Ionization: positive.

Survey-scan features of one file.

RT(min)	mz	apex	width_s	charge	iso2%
2.25	294.012	4.1e3	3	-	-
2.25	498.341	3.9e3	2	-	-
2.25	398.091	3.9e3	2	-	-
2.26	515.075	2.1e4	1	1	-
2.26	242.011	2.0e4	3	-	-
2.26	228.072	2.0e4	2	-	-
2.26	167.013	1.7e4	19	-	-
2.26	208.029	1.7e4	2	-	-
2.26	353.045	1.6e4	2	-	-
2.26	113.524	1.6e4	2	-	-
2.26	122.529	1.1e4	3	-	-
2.26	169.046	1.0e4	3	-	-
2.26	104.518	9.2e3	2	-	-
2.26	268.965	8.8e3	3	-	-
2.26	532.287	8.5e3	2	1	-
2.26	157.033	8.4e3	2	-	-
2.26	231.017	7.1e3	2	-	-
2.26	387.026	6.5e3	2	-	-
2.26	429.037	6.4e3	2	-	-
2.26	350.042	5.7e3	1	-	-
2.26	328.002	5.1e3	3	-	-
2.26	206.047	5.1e3	2	-	-
2.26	415.021	4.7e3	2	-	-
2.26	346.033	4.4e3	1	-	-
2.26	213.006	4.4e3	2	-	-
2.26	208.557	4.3e3	2	-	-
2.26	451.011	4.3e3	2	-	-
2.26	191.030	4.1e3	2	-	-
2.26	424.695	4.0e3	2	2	-
2.26	252.998	4.0e3	2	-	-
2.26	553.021	3.8e3	1	-	-
2.26	347.041	3.5e3	2	-	-
2.26	129.055	3.5e3	2	-	-
2.26	555.274	3.5e3	2	-	-
2.26	399.040	3.4e3	2	-	-
2.26	537.047	3.3e3	2	-	-
2.26	391.229	2.2e4	2	3	-
2.26	266.648	9.7e3	2	-	-
2.26	309.990	8.5e3	3	-	-
2.26	268.962	8.1e3	3	-	-
